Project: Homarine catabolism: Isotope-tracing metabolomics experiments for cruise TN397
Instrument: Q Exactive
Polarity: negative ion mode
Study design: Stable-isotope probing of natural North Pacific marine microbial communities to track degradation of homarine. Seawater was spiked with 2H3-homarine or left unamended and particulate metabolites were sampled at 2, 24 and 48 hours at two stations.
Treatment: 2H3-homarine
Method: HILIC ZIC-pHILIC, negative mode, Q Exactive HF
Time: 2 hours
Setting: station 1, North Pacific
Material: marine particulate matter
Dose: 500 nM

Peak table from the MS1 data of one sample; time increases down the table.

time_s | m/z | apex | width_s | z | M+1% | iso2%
712 | 163.0617 | 2.7e5 | 31 | - | - | -
712 | 95.0239 | 2.3e5 | 58 | - | - | -
712 | 96.0556 | 1.4e5 | 39 | - | - | -
712 | 162.0665 | 1.3e5 | 5 | - | - | -
712 | 111.0189 | 1.3e5 | 46 | - | - | -
712 | 216.0888 | 8.7e4 | 8 | - | - | -
712 | 119.0240 | 8.5e4 | 40 | - | - | -
712 | 152.0457 | 8.4e4 | 44 | - | - | -
712 | 161.0825 | 7.3e4 | 35 | - | - | -
712 | 120.0192 | 7.2e4 | 7 | - | - | -
712 | 178.0614 | 6.0e4 | 7 | - | - | -
712 | 156.0559 | 5.4e4 | 23 | - | - | -
712 | 98.0348 | 4.5e4 | 9 | - | - | -
712 | 151.0504 | 4.0e4 | 11 | - | - | -
713 | 138.0299 | 6.9e4 | 56 | - | - | -
713 | 116.0342 | 4.1e4 | 9 | - | - | -
714 | 87.0188 | 7.1e4 | 47 | - | - | -
715 | 128.0343 | 3.6e5 | 20 | - | - | -
715 | 186.0252 | 1.6e5 | 14 | - | - | -
715 | 168.0271 | 8.1e4 | 18 | - | - | -
716 | 194.9965 | 6.2e4 | 14 | - | - | -
717 | 112.0142 | 4.7e4 | 9 | - | - | -
717 | 93.0002 | 4.3e4 | 23 | - | - | -
718 | 317.0550 | 2.3e5 | 12 | - | - | -
718 | 73.0157 | 6.7e4 | 37 | - | - | -
718 | 205.1594 | 6.5e4 | 106 | - | - | -
718 | 257.9390 | 4.8e4 | 8 | - | - | -
718 | 119.0353 | 4.0e4 | 9 | - | - | -
718 | 244.0164 | 4.0e4 | 7 | - | - | -
719 | 99.0188 | 1.9e5 | 21 | - | - | -
719 | 76.0028 | 1.3e5 | 10 | - | - | -
719 | 123.0189 | 7.1e4 | 64 | - | - | -
719 | 144.9745 | 3.8e4 | 17 | - | - | -
720 | 174.0666 | 4.5e4 | 12 | - | - | -
721 | 122.0348 | 2.1e5 | 10 | - | - | -
721 | 72.0079 | 6.9e4 | 103 | - | - | -
721 | 135.0667 | 6.2e4 | 22 | - | - | -
721 | 137.0459 | 4.1e4 | 17 | - | - | -
722 | 81.0446 | 2.7e5 | 128 | - | - | -
722 | 123.0553 | 2.3e5 | 76 | - | - | -
722 | 133.0509 | 2.2e5 | 55 | - | - | -
722 | 171.0669 | 1.9e5 | 33 | - | - | -
722 | 66.0085 | 1.9e5 | 7 | - | - | -
722 | 61.0023 | 1.8e5 | 10 | - | - | -
722 | 138.0663 | 1.3e5 | 26 | - | - | -
722 | 172.0621 | 1.0e5 | 68 | - | - | -
722 | 177.0775 | 9.5e4 | 15 | - | - | -
722 | 140.0456 | 6.7e4 | 21 | - | - | -
722 | 166.0615 | 6.0e4 | 46 | - | - | -
722 | 104.0243 | 5.1e4 | 7 | - | - | -
722 | 174.0778 | 4.4e4 | 6 | - | - | -
722 | 193.0727 | 4.4e4 | 6 | - | - | -
722 | 126.0299 | 4.4e4 | 7 | - | - | -
722 | 84.0272 | 4.0e4 | 16 | - | - | -
722 | 135.0302 | 6.5e4 | 36 | - | - | -
723 | 237.1243 | 9.2e4 | 55 | - | - | -
724 | 158.0464 | 4.5e4 | 21 | - | - | -
725 | 131.0340 | 1.5e5 | 19 | - | - | -
725 | 171.1382 | 5.4e4 | 13 | - | - | -
727 | 213.0735 | 8.3e4 | 7 | - | - | -
727 | 133.0590 | 6.8e4 | 76 | - | - | -
727 | 110.0236 | 5.4e4 | 29 | - | - | -
727 | 216.0888 | 4.7e4 | 19 | - | - | -
727 | 150.0300 | 4.2e4 | 22 | - | - | -
728 | 341.1091 | 3.5e5 | 12 | - | - | -
728 | 377.0858 | 6.9e4 | 11 | - | - | -
729 | 161.0825 | 5.6e4 | 14 | - | - | -
729 | 212.9374 | 5.5e4 | 23 | - | - | -
729 | 117.9276 | 4.1e4 | 19 | - | - | -
729 | 158.0714 | 3.9e4 | 6 | - | - | -
729 | 196.0624 | 3.8e4 | 6 | - | - | -
730 | 61.0271 | 1.0e5 | 21 | - | - | -
730 | 139.0504 | 5.6e4 | 50 | - | - | -
730 | 159.0294 | 5.1e4 | 23 | - | - | -
731 | 115.0754 | 3.7e5 | 102 | - | - | -
731 | 61.0359 | 1.1e5 | 24 | - | - | -
731 | 152.0457 | 6.5e4 | 30 | - | - | -
732 | 151.0616 | 4.5e4 | 27 | - | - | -
732 | 342.1128 | 4.3e4 | 11 | - | - | -
733 | 61.0174 | 3.2e5 | 8 | - | - | -
733 | 61.0368 | 6.6e4 | 8 | - | - | -
733 | 215.0094 | 3.9e4 | 11 | - | - | -
733 | 228.0889 | 3.7e4 | 7 | - | - | -
734 | 108.0386 | 7.7e4 | 34 | - | - | -
734 | 61.0068 | 6.5e4 | 23 | - | - | -
734 | 174.0779 | 4.5e4 | 6 | - | - | -
734 | 94.0400 | 3.6e4 | 6 | - | - | -
734 | 99.9690 | 3.6e4 | 45 | - | - | -
734 | 174.0878 | 3.9e4 | 8 | - | - | -
735 | 122.0349 | 2.6e5 | 14 | - | - | -
737 | 214.0801 | 1.1e5 | 18 | - | - | -
737 | 61.0042 | 7.0e4 | 18 | - | - | -
737 | 187.0243 | 6.0e4 | 9 | - | - | -
737 | 112.0393 | 5.5e4 | 78 | - | - | -
737 | 115.0502 | 4.0e4 | 24 | - | - | -
738 | 111.0553 | 2.1e5 | 42 | - | - | -
738 | 122.0348 | 1.8e5 | 6 | - | - | -
738 | 67.0289 | 9.4e4 | 63 | - | - | -
738 | 94.0035 | 4.9e4 | 18 | - | - | -
739 | 88.0392 | 1.0e5 | 18 | - | - | -
739 | 172.0092 | 5.8e4 | 10 | - | - | -
739 | 127.0502 | 5.5e4 | 43 | - | - | -
740 | 180.9575 | 4.6e4 | 25 | - | - | -
740 | 115.0026 | 4.6e4 | 23 | - | - | -
741 | 76.9868 | 2.1e5 | 12 | - | - | -
741 | 61.9981 | 1.0e5 | 99 | - | - | -
741 | 61.0430 | 5.0e4 | 31 | - | - | -
742 | 144.9745 | 4.3e4 | 6 | - | - | -
742 | 137.0459 | 4.0e4 | 8 | - | - | -
744 | 92.0494 | 1.3e5 | 61 | - | - | -
744 | 119.0604 | 6.9e4 | 27 | - | - | -
744 | 257.9391 | 5.7e4 | 26 | - | - | -
744 | 228.0696 | 4.9e4 | 61 | - | - | -
744 | 183.0669 | 4.5e4 | 10 | - | - | -
745 | 122.0348 | 2.4e5 | 4 | - | - | -
745 | 93.0002 | 4.5e4 | 57 | - | - | -
746 | 125.0346 | 1.2e5 | 22 | - | - | -
746 | 198.0782 | 9.0e4 | 8 | - | - | -
746 | 162.0777 | 3.9e4 | 28 | - | - | -
746 | 169.0976 | 3.8e4 | 23 | - | - | -
747 | 92.0324 | 5.6e4 | 20 | - | - | -
747 | 116.0342 | 4.3e4 | 22 | - | - | -
748 | 61.1152 | 2.2e5 | 9 | - | - | -
749 | 84.0272 | 4.3e4 | 13 | - | - | -
749 | 216.0888 | 3.9e4 | 15 | - | - | -
749 | 151.0391 | 3.7e4 | 16 | - | - | -
751 | 122.0349 | 2.0e5 | 8 | - | - | -
751 | 120.0192 | 6.0e4 | 58 | - | - | -
751 | 91.0389 | 5.7e4 | 61 | - | - | -
751 | 212.9375 | 4.2e4 | 19 | - | - | -
751 | 192.9506 | 3.8e4 | 12 | - | - | -
752 | 133.9841 | 9.6e4 | 33 | - | - | -
752 | 150.0300 | 4.2e4 | 13 | - | - | -
752 | 199.1699 | 4.1e4 | 14 | - | - | -
753 | 117.0910 | 6.8e4 | 109 | - | - | -
756 | 226.9177 | 3.7e4 | 45 | - | - | -
757 | 61.0173 | 4.3e5 | 8 | - | - | -
757 | 122.0348 | 1.4e5 | 5 | - | - | -
757 | 92.0324 | 3.6e4 | 5 | - | - | -
758 | 104.0243 | 4.7e4 | 21 | - | - | -
759 | 61.0269 | 9.2e4 | 19 | - | - | -
760 | 129.0183 | 6.0e4 | 16 | - | - | -
761 | 144.9745 | 5.8e4 | 10 | - | - | -
761 | 212.2360 | 3.7e4 | 15 | - | - | -
762 | 147.0290 | 2.4e5 | 13 | - | - | -
763 | 170.9961 | 3.7e4 | 13 | - | - | -
764 | 122.0349 | 2.3e5 | 8 | - | - | -
764 | 98.0236 | 2.1e5 | 214 | - | - | -
764 | 61.1151 | 2.0e5 | 6 | - | - | -
764 | 173.0460 | 8.7e4 | 12 | - | - | -
764 | 108.0386 | 5.6e4 | 14 | - | - | -
764 | 94.0034 | 4.9e4 | 10 | - | - | -
764 | 166.0615 | 4.5e4 | 12 | - | - | -
764 | 116.0342 | 3.7e4 | 15 | - | - | -
764 | 211.9116 | 5.2e4 | 22 | - | - | -
764 | 248.7661 | 3.7e4 | 7 | - | - | -
765 | 184.0623 | 4.3e4 | 12 | - | - | -
765 | 165.0774 | 4.2e4 | 9 | - | - | -
766 | 61.0174 | 4.2e5 | 6 | - | - | -
766 | 76.9868 | 1.2e5 | 9 | - | - | -
766 | 214.0797 | 7.6e4 | 35 | - | - | -
766 | 73.0157 | 5.0e4 | 10 | - | - | -
766 | 80.0106 | 4.5e4 | 21 | - | - | -
766 | 113.0233 | 4.1e4 | 5 | - | - | -
767 | 110.0237 | 4.9e4 | 42 | - | - | -
767 | 78.9657 | 4.1e4 | 10 | - | - | -
768 | 140.0456 | 6.2e4 | 16 | - | - | -
768 | 133.0590 | 6.2e4 | 17 | - | - | -
768 | 99.0076 | 4.6e4 | 22 | - | - | -
768 | 104.0243 | 4.5e4 | 8 | - | - | -
769 | 92.0324 | 3.9e4 | 13 | - | - | -
770 | 140.9646 | 1.4e5 | 126 | - | - | -
770 | 61.0365 | 8.6e4 | 39 | - | - | -
771 | 103.0389 | 4.0e4 | 25 | - | - | -
771 | 164.0458 | 4.0e4 | 7 | - | - | -
771 | 216.0889 | 4.0e4 | 14 | - | - | -
773 | 145.0133 | 1.1e5 | 10 | - | - | -
773 | 61.0040 | 8.0e4 | 14 | - | - | -
774 | 158.0157 | 3.7e4 | 11 | - | - | -
775 | 101.0232 | 1.2e5 | 49 | - | - | -
778 | 177.0400 | 7.6e4 | 13 | - | - | -
778 | 71.0127 | 5.6e4 | 135 | - | - | -
780 | 171.1383 | 5.5e4 | 88 | - | - | -
781 | 121.0396 | 1.2e5 | 15 | - | - | -
781 | 214.0812 | 9.4e4 | 20 | - | - | -
781 | 146.0350 | 7.3e4 | 12 | - | - | -
781 | 161.0824 | 5.9e4 | 21 | - | - | -
781 | 162.0777 | 4.5e4 | 20 | - | - | -
781 | 180.9575 | 4.4e4 | 53 | - | - | -
782 | 122.0349 | 2.3e5 | 7 | - | - | -
782 | 90.0086 | 1.8e5 | 14 | - | - | -
782 | 165.0774 | 3.8e4 | 17 | - | - | -
782 | 135.0302 | 3.7e4 | 11 | - | - | -
786 | 98.0348 | 5.6e4 | 84 | - | - | -
787 | 76.9868 | 1.9e5 | 6 | - | - | -
788 | 138.0299 | 5.7e4 | 19 | - | - | -
788 | 211.9123 | 3.8e4 | 10 | - | - | -
789 | 122.0349 | 3.7e5 | 6 | - | - | -
789 | 133.0509 | 2.8e5 | 14 | - | - | -
789 | 131.0354 | 2.8e5 | 15 | - | - | -
